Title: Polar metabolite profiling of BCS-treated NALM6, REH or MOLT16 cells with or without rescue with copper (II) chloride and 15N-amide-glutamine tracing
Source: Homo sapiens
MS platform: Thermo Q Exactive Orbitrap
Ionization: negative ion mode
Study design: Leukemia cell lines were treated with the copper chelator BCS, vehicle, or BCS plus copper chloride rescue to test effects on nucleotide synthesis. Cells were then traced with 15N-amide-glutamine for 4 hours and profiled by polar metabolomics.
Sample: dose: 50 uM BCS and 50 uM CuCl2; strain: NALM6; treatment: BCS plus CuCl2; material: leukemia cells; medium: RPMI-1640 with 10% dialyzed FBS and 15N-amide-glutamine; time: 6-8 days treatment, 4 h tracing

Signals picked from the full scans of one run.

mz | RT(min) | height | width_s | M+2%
328.992 | 8.55 | 2.6e5 | 6 | -
244.024 | 8.55 | 2.4e5 | 15 | -
445.044 | 8.55 | 2.2e5 | 6 | -
233.155 | 8.55 | 2.1e5 | 4 | -
273.043 | 8.55 | 1.9e5 | 6 | -
587.996 | 8.55 | 1.9e5 | 4 | -
277.944 | 8.55 | 1.8e5 | 4 | -
376.032 | 8.55 | 1.7e5 | 4 | -
491.049 | 8.55 | 1.7e5 | 6 | -
434.074 | 8.55 | 1.7e5 | 4 | -
330.048 | 8.55 | 1.5e5 | 6 | -
362.042 | 8.57 | 2.1e6 | 14 | -
389.053 | 8.57 | 2.9e5 | 12 | -
423.006 | 8.57 | 2.8e5 | 9 | -
422.005 | 8.57 | 2.1e5 | 9 | -
379.033 | 8.57 | 1.8e6 | 12 | -
298.026 | 8.57 | 1.4e6 | 7 | -
116.009 | 8.57 | 1.2e6 | 13 | -
409.043 | 8.57 | 1.1e6 | 10 | -
390.049 | 8.57 | 1.1e6 | 10 | -
202.974 | 8.57 | 9.7e5 | 15 | -
140.984 | 8.57 | 7.5e5 | 7 | -
293.041 | 8.57 | 6.6e5 | 10 | -
375.998 | 8.57 | 6.6e5 | 8 | -
401.057 | 8.57 | 3.9e5 | 9 | -
373.078 | 8.57 | 3.6e5 | 4 | -
361.023 | 8.57 | 3.2e5 | 14 | -
359.024 | 8.57 | 2.6e5 | 15 | -
315.034 | 8.57 | 2.3e5 | 6 | -
117.010 | 8.57 | 2.1e5 | 7 | -
420.039 | 8.57 | 2.0e5 | 4 | -
312.011 | 8.57 | 1.9e5 | 9 | -
330.061 | 8.57 | 1.8e5 | 4 | -
439.074 | 8.57 | 1.7e5 | 9 | -
344.031 | 8.60 | 1.6e6 | 11 | -
112.990 | 8.60 | 5.4e5 | 12 | -
92.928 | 8.60 | 4.5e5 | 10 | -
301.038 | 8.60 | 3.9e5 | 9 | -
365.043 | 8.60 | 2.9e5 | 13 | -
408.047 | 8.60 | 2.5e5 | 13 | -
358.016 | 8.60 | 2.2e5 | 10 | -
335.027 | 8.60 | 2.1e5 | 6 | -
289.021 | 8.60 | 2.1e5 | 4 | -
360.027 | 8.60 | 2.0e5 | 10 | -
413.021 | 8.60 | 1.9e5 | 4 | -
291.009 | 8.60 | 1.8e5 | 4 | -
246.058 | 8.60 | 1.7e5 | 4 | -
339.057 | 8.60 | 1.7e5 | 4 | -
389.073 | 8.60 | 1.7e5 | 6 | -
332.032 | 8.60 | 1.7e5 | 10 | -
145.063 | 8.62 | 3.2e6 | 4 | -
338.045 | 8.62 | 1.7e6 | 13 | -
145.033 | 8.62 | 1.6e6 | 6 | -
228.994 | 8.62 | 1.5e6 | 39 | -
181.995 | 8.62 | 8.6e5 | 13 | -
200.021 | 8.62 | 8.5e5 | 16 | -
127.005 | 8.62 | 8.5e5 | 16 | -
378.037 | 8.62 | 5.9e5 | 9 | -
405.029 | 8.62 | 5.4e5 | 9 | 38
228.010 | 8.62 | 3.9e5 | 9 | -
297.023 | 8.62 | 3.8e5 | 8 | -
72.993 | 8.62 | 3.7e5 | 12 | -
281.028 | 8.62 | 3.1e5 | 6 | -
586.993 | 8.62 | 2.9e5 | 12 | -
378.998 | 8.62 | 2.1e5 | 13 | -
300.041 | 8.62 | 2.0e5 | 4 | -
349.022 | 8.62 | 2.0e5 | 4 | -
465.071 | 8.62 | 1.5e5 | 4 | -
406.044 | 8.64 | 5.3e5 | 15 | -
98.967 | 8.65 | 2.1e6 | 20 | -
214.997 | 8.65 | 1.2e6 | 18 | -
216.994 | 8.65 | 5.6e5 | 15 | -
371.047 | 8.65 | 5.1e5 | 20 | -
398.058 | 8.65 | 3.0e5 | 8 | -
380.037 | 8.65 | 2.6e5 | 11 | -
405.048 | 8.65 | 2.0e5 | 12 | -
291.053 | 8.65 | 2.0e5 | 4 | -
273.073 | 8.65 | 2.0e5 | 4 | -
229.987 | 8.65 | 1.7e5 | 4 | -
289.030 | 8.65 | 1.6e5 | 4 | -
343.029 | 8.65 | 1.6e5 | 12 | -
228.001 | 8.66 | 3.7e5 | 15 | -
208.987 | 8.67 | 1.5e6 | 22 | -
85.030 | 8.67 | 1.3e6 | 23 | -
226.013 | 8.67 | 8.4e5 | 18 | -
134.047 | 8.67 | 6.0e5 | 16 | -
210.984 | 8.67 | 4.7e5 | 20 | -
408.060 | 8.67 | 3.5e5 | 11 | -
393.079 | 8.67 | 3.1e5 | 12 | -
381.031 | 8.67 | 2.7e5 | 6 | -
214.013 | 8.67 | 2.5e5 | 7 | -
160.992 | 8.67 | 2.4e5 | 7 | -
244.047 | 8.67 | 2.4e5 | 12 | -
304.068 | 8.67 | 2.2e5 | 6 | -
347.043 | 8.67 | 2.1e5 | 24 | -
423.059 | 8.69 | 2.8e5 | 9 | -
308.099 | 8.69 | 2.7e5 | 13 | -
264.073 | 8.69 | 1.6e5 | 12 | -
441.016 | 8.69 | 1.5e5 | 15 | -
99.009 | 8.72 | 2.4e6 | 9 | -
118.053 | 8.72 | 1.0e6 | 15 | -
231.052 | 8.72 | 7.8e5 | 11 | -
401.066 | 8.72 | 3.0e5 | 7 | -
165.021 | 8.72 | 2.9e5 | 13 | -
345.075 | 8.72 | 2.2e5 | 4 | -
515.090 | 8.72 | 2.0e5 | 11 | -
506.981 | 8.72 | 1.8e5 | 12 | -
350.976 | 8.72 | 1.7e5 | 8 | -
243.052 | 8.72 | 1.6e5 | 4 | -
320.052 | 8.72 | 1.6e5 | 15 | -
158.995 | 8.72 | 1.5e5 | 9 | -
364.119 | 8.74 | 4.4e5 | 10 | -
139.986 | 8.74 | 1.0e6 | 18 | -
305.052 | 8.74 | 8.8e5 | 15 | -
423.090 | 8.74 | 6.3e5 | 9 | -
307.031 | 8.74 | 5.6e5 | 16 | -
325.042 | 8.74 | 4.0e5 | 13 | -
155.001 | 8.74 | 2.9e5 | 13 | -
395.083 | 8.74 | 1.7e5 | 15 | -
279.036 | 8.74 | 1.5e5 | 4 | -
309.064 | 8.77 | 2.9e6 | 16 | -
242.081 | 8.77 | 1.9e6 | 15 | -
292.073 | 8.77 | 1.8e6 | 13 | 32
364.058 | 8.77 | 1.7e6 | 22 | -
319.048 | 8.77 | 9.8e5 | 18 | -
141.032 | 8.77 | 8.8e5 | 12 | -
234.063 | 8.77 | 6.9e5 | 13 | -
179.021 | 8.77 | 6.1e5 | 22 | -
165.033 | 8.77 | 5.5e5 | 13 | -
123.063 | 8.77 | 4.0e5 | 13 | -
396.970 | 8.77 | 3.9e5 | 6 | -
138.987 | 8.77 | 3.3e5 | 26 | -
220.047 | 8.77 | 2.6e5 | 22 | -
139.053 | 8.77 | 2.5e5 | 13 | -
174.014 | 8.77 | 2.0e5 | 23 | -
374.089 | 8.77 | 1.8e5 | 8 | -
375.086 | 8.79 | 6.1e5 | 10 | -
402.117 | 8.79 | 8.8e5 | 13 | -
308.068 | 8.79 | 8.2e5 | 15 | -
215.057 | 8.79 | 5.5e5 | 12 | -
319.100 | 8.79 | 4.7e5 | 13 | -
318.052 | 8.79 | 2.2e5 | 18 | -
324.066 | 8.79 | 2.1e5 | 21 | -
420.128 | 8.79 | 1.5e5 | 13 | -
136.042 | 8.79 | 1.5e5 | 21 | -
333.045 | 8.81 | 3.4e5 | 16 | -
195.052 | 8.82 | 2.1e6 | 12 | -
197.023 | 8.82 | 1.7e6 | 13 | -
353.054 | 8.82 | 1.3e6 | 19 | -
439.149 | 8.82 | 8.1e5 | 13 | -
125.026 | 8.82 | 6.8e5 | 19 | -
233.067 | 8.82 | 5.4e5 | 14 | -
369.085 | 8.82 | 4.9e5 | 11 | -
226.049 | 8.82 | 4.3e5 | 12 | -
269.015 | 8.82 | 4.0e5 | 15 | -
157.125 | 8.82 | 4.0e5 | 28 | -
211.002 | 8.82 | 3.3e5 | 15 | -
391.089 | 8.82 | 3.3e5 | 12 | -
237.062 | 8.82 | 3.1e5 | 18 | -
294.083 | 8.82 | 2.8e5 | 9 | -
223.000 | 8.82 | 2.5e5 | 12 | -
219.071 | 8.82 | 2.4e5 | 6 | -
397.079 | 8.82 | 2.0e5 | 12 | -
83.025 | 8.82 | 1.8e5 | 23 | -
293.069 | 8.82 | 1.8e5 | 13 | -
451.090 | 8.82 | 1.7e5 | 16 | -
173.046 | 8.82 | 1.7e5 | 6 | -
256.096 | 8.84 | 2.1e6 | 13 | -
75.009 | 8.84 | 9.8e5 | 25 | -
187.023 | 8.84 | 5.0e5 | 13 | -
345.068 | 8.84 | 2.7e5 | 11 | -
115.042 | 8.84 | 2.3e5 | 29 | -
316.117 | 8.84 | 1.8e5 | 13 | -
317.050 | 8.84 | 1.8e5 | 11 | -
397.110 | 8.84 | 1.6e5 | 8 | -
178.993 | 8.84 | 1.6e5 | 21 | -
447.139 | 8.84 | 1.5e5 | 15 | -
422.144 | 8.86 | 1.4e6 | 10 | 5
466.133 | 8.86 | 1.5e5 | 16 | -
89.025 | 8.86 | 1.2e6 | 13 | -
357.068 | 8.86 | 9.0e5 | 12 | -
336.063 | 8.86 | 8.1e5 | 16 | -
353.071 | 8.86 | 6.1e5 | 10 | -
664.119 | 8.86 | 4.7e5 | 12 | 23
448.123 | 8.86 | 4.7e5 | 18 | -
331.089 | 8.86 | 4.0e5 | 10 | -
284.042 | 8.86 | 3.6e5 | 11 | -
155.036 | 8.86 | 3.5e5 | 18 | -
143.037 | 8.86 | 3.2e5 | 21 | -
159.031 | 8.86 | 3.2e5 | 18 | -
368.089 | 8.86 | 2.4e5 | 3 | -
373.045 | 8.86 | 2.2e5 | 9 | -
355.035 | 8.86 | 1.7e5 | 6 | -
273.073 | 8.86 | 1.6e5 | 14 | -
291.073 | 8.89 | 1.5e6 | 25 | -
71.014 | 8.89 | 1.1e6 | 7 | -
352.057 | 8.89 | 3.6e5 | 17 | -
141.021 | 8.89 | 2.6e5 | 22 | -
152.997 | 8.89 | 2.4e5 | 16 | -
123.010 | 8.89 | 2.4e5 | 19 | -
